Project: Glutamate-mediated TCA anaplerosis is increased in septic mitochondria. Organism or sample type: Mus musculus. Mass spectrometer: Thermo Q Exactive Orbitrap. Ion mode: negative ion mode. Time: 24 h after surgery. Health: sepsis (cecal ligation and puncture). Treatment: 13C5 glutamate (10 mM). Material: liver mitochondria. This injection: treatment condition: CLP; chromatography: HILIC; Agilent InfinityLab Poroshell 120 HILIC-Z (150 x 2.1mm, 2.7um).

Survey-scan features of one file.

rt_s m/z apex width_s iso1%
1600 314.198 5.0e5 7 16
1600 277.029 2.0e5 145 -
1600 462.210 6.9e5 6 21
1601 270.245 3.6e5 12 21
1602 295.204 6.1e5 8 20
1602 411.288 1.9e5 8 -
1603 467.276 5.0e5 6 -
1604 155.108 2.0e5 7 -
1605 207.140 6.2e5 7 12
1605 185.119 2.5e5 8 -
1606 227.166 2.6e5 8 -
1606 253.193 2.2e5 8 -
1607 326.235 3.2e6 8 19
1607 266.213 3.1e6 8 17
1607 167.145 6.7e5 8 13
1607 309.219 6.5e5 9 -
1607 246.982 2.8e5 134 -
1608 211.135 3.3e6 8 13
1608 302.190 3.9e5 7 18
1609 299.235 3.7e6 18 -
1609 140.108 3.6e6 9 9
1609 383.256 1.1e6 8 21
1609 154.064 2.2e5 6 -
1609 194.156 2.7e6 9 14
1609 401.340 1.1e6 11 27
1609 280.193 9.5e5 8 18
1609 547.329 8.4e5 13 35
1609 225.162 6.9e5 7 13
1609 381.238 4.7e5 17 19
1609 272.188 4.2e5 6 17
1609 223.135 2.2e5 8 -
1610 239.068 8.9e5 5 13
1610 343.233 2.9e5 15 -
1612 198.187 3.9e6 6 14
1612 142.124 1.4e6 7 8
1612 113.022 8.7e5 185 -
1612 318.981 4.3e5 5 -
1612 367.261 3.4e5 6 22
1612 324.180 2.9e5 6 20
1612 223.083 2.5e5 121 -
1612 99.007 2.4e5 116 -
1612 283.105 2.3e5 54 -
1612 214.146 2.2e5 7 -
1612 362.971 1.9e5 5 -
1613 375.280 2.7e5 12 25
1613 339.302 1.8e6 10 21
1613 400.327 2.9e5 11 -
1613 406.184 2.7e5 6 -
1614 353.245 7.8e5 12 21
1615 375.180 1.7e6 6 20
1615 256.193 8.3e5 6 17
1615 457.183 3.5e5 6 20
1615 251.166 3.4e5 7 17
1616 221.155 3.5e6 6 14
1616 220.147 1.6e6 6 12
1616 296.188 4.4e5 20 19
1616 167.108 2.4e5 7 -
1616 312.292 1.4e6 8 21
1616 312.183 3.2e5 24 -
1616 239.166 2.0e5 8 -
1617 87.045 4.7e6 11 -
1617 191.108 4.7e5 6 13
1617 345.277 2.5e5 15 -
1617 310.203 2.3e5 7 -
1617 353.282 2.3e5 9 24
1617 254.177 3.1e5 12 -
1617 299.187 2.1e5 10 -
1619 155.108 3.7e5 9 -
1619 264.198 2.4e5 13 21
1619 374.246 6.6e5 8 26
1619 227.130 2.9e5 9 -
1619 303.006 2.4e5 120 -
1619 367.298 2.0e5 17 -
1619 155.072 1.9e5 39 -
1620 395.329 2.4e5 9 28
1620 434.268 2.1e5 8 -
1620 309.172 4.1e5 8 25
1621 87.045 4.9e6 5 -
1623 110.976 3.7e6 78 -
1623 342.229 3.1e6 8 18
1623 266.177 9.7e5 9 14
1623 318.185 4.7e5 8 18
1623 319.217 4.1e5 8 -
1623 283.240 1.1e6 8 15
1624 343.261 2.3e6 8 20
1625 239.130 2.1e6 6 15
1625 195.140 2.0e6 6 13
1626 328.214 2.4e5 11 -
1626 209.005 2.0e5 184 -
1628 411.288 2.3e5 12 -
1629 284.224 7.6e5 9 18
1629 512.409 3.4e5 5 28
1629 241.145 3.3e5 6 -
1630 110.976 4.1e6 10 -
1630 199.146 3.9e6 8 12
1630 320.201 2.1e6 8 17
1630 269.188 1.4e6 8 15
1630 183.187 1.1e6 6 11
1630 227.177 9.4e5 6 11
1630 183.139 8.1e5 8 11
1630 142.124 7.8e5 10 8
1630 100.077 5.8e5 8 -
1630 181.172 3.2e5 6 -
1630 444.334 2.7e5 8 27
1630 568.497 2.6e5 7 37
1630 278.177 2.3e5 14 -
1630 305.165 2.3e5 7 -
1630 294.172 2.2e5 19 -
1630 241.193 2.1e5 9 -
1630 309.180 8.6e5 6 15
1630 400.327 4.1e5 12 -
1630 330.230 3.4e5 9 19
1630 384.244 2.5e5 7 -
1630 391.184 2.4e5 6 -
1630 697.539 2.2e5 6 47
1633 339.302 3.0e6 11 20
1633 375.280 3.3e5 10 21
1633 380.168 2.5e5 6 -
1633 167.108 2.0e5 6 -
1633 87.045 4.6e6 11 -
1633 399.324 1.8e6 12 -
1633 298.164 6.6e5 6 15
1633 216.161 5.8e5 7 12
1633 240.161 3.4e5 9 14
1634 299.235 1.4e6 8 18
1634 353.245 1.9e6 6 21
1634 435.249 1.9e5 6 -
1635 87.045 4.5e6 6 -
1635 280.193 1.7e6 12 16
1635 208.135 4.0e5 18 -
1636 276.161 1.2e6 6 17
1636 377.295 2.2e5 11 -
1637 237.150 1.6e6 9 15
1637 401.340 1.5e6 10 22
1637 140.108 2.3e6 8 9
1637 194.156 9.8e5 9 12
1637 169.049 7.5e5 214 -
1637 181.010 3.8e5 172 -
1637 367.261 3.7e5 7 18
1637 207.103 1.9e5 6 -
1638 266.213 1.9e6 9 18
1638 296.185 2.2e5 50 -
1638 326.235 1.7e6 8 20
1640 489.324 2.1e5 8 -
1640 157.124 2.3e6 8 10
1640 212.166 6.8e5 18 15
1640 309.172 4.7e5 6 20
1640 239.127 3.0e5 6 -
1640 302.190 2.5e5 9 -
1640 201.150 2.3e5 9 -
1640 200.166 2.0e5 20 -
1642 227.166 2.5e6 9 15
1642 281.224 1.5e6 8 19
1642 341.245 6.4e5 8 19
1642 306.208 4.0e5 6 21
1644 256.193 1.8e6 6 16
1645 312.292 5.2e5 18 20
1645 297.219 2.1e5 9 -
1646 265.229 4.0e6 10 19
1646 396.277 2.1e5 17 32
1647 213.150 6.8e5 6 11
1648 362.246 6.2e5 7 21
1649 270.208 3.1e5 6 -
1649 295.240 1.2e6 9 16
1649 499.308 3.8e5 11 31
1649 229.182 2.1e5 7 -
1651 419.293 3.2e5 8 30
1651 290.198 4.0e5 8 19
1652 257.177 9.8e5 6 13
1653 275.187 3.2e6 14 15
1653 125.097 1.6e6 16 -
1653 300.219 3.4e5 7 18
1654 265.182 2.0e5 9 -
1655 243.161 1.2e6 6 13
1655 205.124 4.3e5 5 -
1655 321.256 2.7e5 9 22
1656 87.045 4.0e6 2 -
1657 268.193 1.2e6 6 15
1657 395.329 7.0e5 8 23
1657 407.282 5.7e5 6 27
1657 467.303 3.8e5 6 30
1657 201.150 3.6e5 8 -
1657 367.247 2.0e5 6 -
1658 350.196 2.7e5 6 -
1658 249.150 5.7e5 8 -
1658 407.199 4.1e5 8 22
1659 735.527 7.9e5 5 42
1659 531.268 7.3e5 6 28
1659 449.265 3.8e6 6 25
1659 128.108 3.9e5 8 -
1659 757.509 3.4e5 5 54
1659 368.259 3.4e5 6 -
1659 279.209 2.4e5 6 -
1659 430.257 2.2e5 5 -
1659 471.247 2.1e5 5 -
1659 699.535 1.9e5 8 48
1660 297.219 4.1e5 6 16
1660 245.188 3.4e5 9 17
1660 272.188 2.8e5 6 -
1660 312.219 2.2e5 8 -
